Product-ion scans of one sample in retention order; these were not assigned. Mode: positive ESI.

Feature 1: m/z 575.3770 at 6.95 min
```text
* 375.200;1
* 575.378;100
```

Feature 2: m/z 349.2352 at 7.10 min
```text
* 90.976;3
* 349.235;100
```

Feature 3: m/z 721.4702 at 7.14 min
```text
* 158.963;3
* 216.920;2
* 226.952;3
* 307.261;5
* 718.763;2
* 719.424;10
* 721.471;100
```

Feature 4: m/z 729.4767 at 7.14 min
```text
* 128.956;3
* 158.965;3
* 200.952;3
* 227.201;2
* 687.417;2
* 708.762;2
* 709.747;2
* 727.429;5
* 727.931;3
* 729.476;100
```

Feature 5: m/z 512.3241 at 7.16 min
```text
* 128.954;3
* 161.135;2
* 227.199;5
* 287.062;4
* 303.233;2
* 509.350;2
* 510.300;3
* 512.323;100
```

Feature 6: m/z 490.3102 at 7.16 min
```text
* 133.087;2
* 158.965;3
* 220.936;3
* 265.079;5
* 303.229;3
* 487.325;15
* 488.330;8
* 490.311;100
```

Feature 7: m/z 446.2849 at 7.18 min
```text
* 128.953;4
* 443.299;10
* 446.285;100
```

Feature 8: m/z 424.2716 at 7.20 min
```text
* 421.269;10
* 424.270;100
```

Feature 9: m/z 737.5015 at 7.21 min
```text
* 737.349;1
* 737.502;100
```

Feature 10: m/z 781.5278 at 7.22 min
```text
* 158.964;1
* 200.952;1
* 216.922;1
* 226.945;1
* 303.231;1
* 307.259;1
* 738.101;2
* 738.429;2
* 738.769;1
* 739.099;1
* 778.490;1
* 779.501;1
* 781.527;100
```

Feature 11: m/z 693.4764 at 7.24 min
```text
* 89.059;1
* 216.920;1
* 226.951;1
* 241.217;1
* 294.937;1
* 303.237;1
* 307.267;1
* 650.049;1
* 650.385;1
* 650.709;1
* 656.412;1
* 656.909;1
* 657.410;1
* 693.478;100
```

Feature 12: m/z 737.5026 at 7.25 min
```text
* 133.083;5
* 200.952;9
* 218.919;6
* 262.915;5
* 303.233;6
* 307.264;10
* 694.066;12
* 694.413;19
* 694.734;6
* 734.451;5
* 735.423;5
* 737.501;100
```

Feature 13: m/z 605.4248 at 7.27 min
```text
* 200.950;2
* 568.338;2
* 568.848;1
* 569.355;1
* 603.852;1
* 605.423;100
```

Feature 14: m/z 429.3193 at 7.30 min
```text
* 158.966;1
* 311.295;11
* 312.295;2
* 429.318;100
```

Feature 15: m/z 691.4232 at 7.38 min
```text
* 226.949;4
* 307.263;5
* 308.284;4
* 352.901;4
* 665.391;3
* 669.391;11
* 669.735;10
* 687.920;5
* 689.443;56
* 691.424;100
```

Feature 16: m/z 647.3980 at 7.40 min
```text
* 177.111;4
* 213.148;2
* 226.951;3
* 307.262;8
* 309.284;2
* 481.262;3
* 625.376;21
* 625.704;13
* 626.036;6
* 626.367;3
* 627.132;2
* 631.029;2
* 644.012;3
* 645.269;3
* 645.421;21
* 647.396;100
```

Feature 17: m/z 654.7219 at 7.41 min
```text
* 109.104;3
* 133.085;4
* 158.964;3
* 307.263;11
* 610.692;7
* 611.032;6
* 611.358;4
* 611.691;3
* 621.363;3
* 651.407;7
* 652.410;5
* 654.718;100
```

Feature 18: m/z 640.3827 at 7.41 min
```text
* 226.955;2
* 227.204;3
* 307.265;5
* 596.014;2
* 596.347;4
* 596.700;3
* 625.367;2
* 636.882;2
* 637.380;3
* 638.377;2
* 640.380;100
```

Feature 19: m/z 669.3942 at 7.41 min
```text
* 158.963;3
* 200.953;8
* 216.923;3
* 226.948;2
* 307.262;9
* 326.897;3
* 602.366;3
* 625.368;9
* 625.705;8
* 626.037;12
* 626.386;4
* 666.402;3
* 666.857;3
* 667.392;3
* 669.398;100
```

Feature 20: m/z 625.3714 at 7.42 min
```text
* 477.989;5
* 540.006;11
* 622.028;100
* 623.032;24
* 625.373;10
```

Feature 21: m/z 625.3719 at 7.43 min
```text
* 477.989;6
* 540.005;14
* 558.016;5
* 622.029;100
* 623.032;25
* 625.371;14
```

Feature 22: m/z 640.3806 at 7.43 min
```text
* 89.059;2
* 133.085;1
* 227.198;5
* 307.262;3
* 581.345;2
* 596.019;7
* 596.355;7
* 596.690;5
* 597.021;3
* 602.865;3
* 603.370;2
* 625.361;1
* 637.381;2
* 638.388;2
* 640.380;100
```

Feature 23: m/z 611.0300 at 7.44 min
```text
* 81.071;2
* 133.087;2
* 200.952;7
* 216.920;2
* 226.952;3
* 307.262;5
* 308.261;3
* 336.929;2
* 481.258;2
* 525.284;2
* 566.664;3
* 567.002;3
* 567.333;2
* 577.359;2
* 577.860;2
* 580.357;3
* 581.350;1
* 596.018;1
* 607.874;3
* 608.375;2
* 609.373;2
* 611.029;100
```

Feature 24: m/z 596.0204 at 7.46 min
```text
* 89.059;1
* 95.085;2
* 121.099;1
* 133.084;2
* 145.090;1
* 200.955;1
* 233.067;1
* 307.267;2
* 308.262;1
* 437.236;1
* 481.250;1
* 551.989;1
* 552.325;3
* 552.664;2
* 558.834;2
* 559.338;1
* 569.317;2
* 570.304;1
* 592.850;2
* 593.363;1
* 594.341;1
* 596.019;100
```

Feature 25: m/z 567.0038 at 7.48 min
```text
* 89.059;2
* 95.087;2
* 128.959;2
* 133.085;2
* 158.963;2
* 226.950;3
* 261.126;2
* 275.151;2
* 307.262;5
* 481.264;3
* 482.269;2
* 493.264;2
* 522.638;2
* 525.292;2
* 533.836;2
* 536.326;5
* 536.823;6
* 537.285;2
* 563.859;4
* 567.004;100
```

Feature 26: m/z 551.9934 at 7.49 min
```text
* 128.954;2
* 133.086;2
* 158.963;3
* 200.952;2
* 218.922;3
* 307.274;2
* 349.188;2
* 481.264;2
* 514.822;3
* 515.314;3
* 519.328;2
* 519.836;2
* 525.285;3
* 548.830;2
* 549.825;3
* 551.993;100
```

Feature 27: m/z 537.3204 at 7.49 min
```text
* 109.100;5
* 128.954;4
* 133.086;9
* 194.933;5
* 227.199;4
* 307.263;5
* 441.235;4
* 467.292;4
* 493.291;4
* 504.293;6
* 537.319;100
```

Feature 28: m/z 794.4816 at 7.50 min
```text
* 89.059;1
* 133.085;1
* 158.966;1
* 177.111;1
* 200.952;1
* 226.952;1
* 307.264;6
* 308.264;1
* 728.441;4
* 728.943;3
* 729.450;1
* 769.120;1
* 791.479;1
* 792.473;1
* 794.482;100
```

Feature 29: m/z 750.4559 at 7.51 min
```text
* 87.043;1
* 89.061;1
* 133.086;1
* 177.111;1
* 307.263;5
* 308.268;1
* 684.419;1
* 684.923;1
* 685.416;1
* 714.436;1
* 724.436;1
* 747.437;1
* 750.455;100
```

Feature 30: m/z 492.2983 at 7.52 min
```text
* 125.095;6
* 140.067;8
* 158.962;6
* 265.083;6
* 489.310;6
* 489.799;5
* 492.299;100
```

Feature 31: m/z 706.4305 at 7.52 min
```text
* 89.060;1
* 90.977;1
* 133.085;2
* 177.112;1
* 226.954;1
* 307.264;5
* 308.269;1
* 640.389;1
* 644.014;1
* 670.402;1
* 670.900;1
* 703.443;1
* 706.429;100
```

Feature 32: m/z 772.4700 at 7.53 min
```text
* 89.058;1
* 133.087;2
* 216.921;1
* 226.950;2
* 232.909;1
* 255.231;2
* 307.262;4
* 308.266;1
* 362.920;1
* 684.436;1
* 706.428;6
* 706.927;4
* 707.438;2
* 753.449;1
* 768.792;1
* 769.496;1
* 772.468;100
```

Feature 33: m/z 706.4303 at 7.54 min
```text
* 89.060;1
* 133.084;1
* 158.965;1
* 177.110;1
* 226.951;2
* 307.264;4
* 308.265;1
* 640.391;1
* 640.892;2
* 644.006;1
* 670.404;1
* 680.404;1
* 703.419;1
* 706.429;100
```

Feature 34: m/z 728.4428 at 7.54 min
```text
* 89.060;1
* 133.087;1
* 177.111;1
* 200.953;1
* 226.955;1
* 255.231;2
* 289.249;1
* 307.262;4
* 308.266;1
* 309.275;1
* 507.265;1
* 662.399;3
* 662.903;1
* 663.396;1
* 706.413;1
* 725.438;1
* 728.443;100
```

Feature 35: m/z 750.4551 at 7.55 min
```text
* 133.087;2
* 158.965;1
* 216.923;1
* 218.921;1
* 226.955;1
* 307.263;3
* 308.262;1
* 507.267;4
* 508.281;1
* 684.412;8
* 684.921;8
* 685.422;5
* 685.916;1
* 724.769;2
* 747.487;2
* 748.488;1
* 750.456;100
```

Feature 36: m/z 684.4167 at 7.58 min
```text
* 89.059;2
* 133.085;3
* 158.964;2
* 200.950;3
* 216.923;2
* 226.951;5
* 227.198;2
* 255.231;20
* 256.235;4
* 307.262;2
* 618.375;5
* 618.876;5
* 619.390;3
* 648.879;2
* 661.389;2
* 665.398;2
* 681.917;2
* 684.417;100
```

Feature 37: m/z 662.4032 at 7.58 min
```text
* 133.087;3
* 200.953;4
* 262.925;2
* 307.264;4
* 596.357;3
* 659.393;4
* 659.438;3
* 659.737;3
* 660.059;2
* 660.447;2
* 662.404;100
```

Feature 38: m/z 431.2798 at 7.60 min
```text
* 90.977;16
* 158.963;22
* 226.950;12
* 311.294;12
* 429.312;9
* 431.278;100
```

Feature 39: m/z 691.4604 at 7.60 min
```text
* 133.086;2
* 216.924;3
* 226.949;7
* 305.250;4
* 646.710;2
* 647.050;2
* 662.397;4
* 662.899;2
* 688.454;2
* 689.428;3
* 689.928;4
* 691.460;100
```

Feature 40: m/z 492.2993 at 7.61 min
```text
* 90.975;9
* 158.963;9
* 265.082;10
* 492.297;100
```

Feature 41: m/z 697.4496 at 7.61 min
```text
* 226.952;3
* 257.228;2
* 307.255;3
* 329.244;3
* 339.216;2
* 491.245;3
* 629.384;1
* 662.405;6
* 662.908;2
* 663.402;2
* 694.447;2
* 697.451;100
```

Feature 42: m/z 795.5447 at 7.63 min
```text
* 158.967;1
* 200.951;1
* 728.447;1
* 728.947;1
* 792.982;1
* 795.545;100
```

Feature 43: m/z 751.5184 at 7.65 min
```text
* 216.922;1
* 226.951;1
* 751.518;100
```

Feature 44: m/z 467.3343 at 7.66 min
```text
* 223.060;3
* 224.064;3
* 225.046;5
* 226.044;6
* 227.037;3
* 282.051;6
* 283.056;3
* 299.061;3
* 300.064;4
* 301.062;3
* 467.334;100
```

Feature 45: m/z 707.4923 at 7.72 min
```text
* 133.083;36
* 232.907;55
* 283.267;63
* 307.267;35
* 641.386;51
* 644.010;45
* 669.926;59
* 672.414;100
* 672.916;52
* 673.412;70
* 684.734;40
* 685.092;60
```

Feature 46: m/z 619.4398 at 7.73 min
```text
* 289.945;1
* 290.923;1
* 331.954;2
* 351.959;2
* 353.957;1
* 373.968;1
* 393.970;4
* 411.983;1
* 413.977;3
* 415.972;2
* 416.965;1
* 455.988;3
* 457.983;1
* 475.994;3
* 477.990;7
* 540.007;18
* 541.005;1
* 558.017;5
* 619.439;100
```

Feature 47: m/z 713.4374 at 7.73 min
```text
* 133.089;1
* 226.950;1
* 283.257;1
* 307.263;1
* 519.255;1
* 626.359;1
* 670.068;1
* 710.432;1
* 711.452;3
* 713.436;100
```

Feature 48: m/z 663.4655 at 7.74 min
```text
* 200.954;8
* 226.952;5
* 283.261;7
* 336.920;5
* 628.393;8
* 628.886;11
* 640.719;24
* 641.049;22
* 641.387;10
* 641.727;5
* 642.057;5
* 660.417;5
* 663.463;100
```

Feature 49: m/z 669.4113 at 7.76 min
```text
* 133.085;1
* 200.953;1
* 283.259;1
* 307.263;1
* 622.022;1
* 627.040;1
* 669.411;100
```

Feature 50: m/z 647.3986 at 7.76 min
```text
* 307.263;2
* 626.040;1
* 647.398;100
```

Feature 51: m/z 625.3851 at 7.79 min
```text
* 477.990;4
* 540.005;10
* 558.019;3
* 622.029;71
* 623.031;18
* 625.384;100
```

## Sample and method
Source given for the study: Marine Sediment
Instrument: impact
Study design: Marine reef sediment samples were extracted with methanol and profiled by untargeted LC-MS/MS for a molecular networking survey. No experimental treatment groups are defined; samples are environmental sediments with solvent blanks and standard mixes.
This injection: method: C18 RP-UHPLC, positive mode, Bruker maXis Impact; material: marine reef sediment; extract: 50% methanol
Title: SEED Sediment Samples Dec 2018
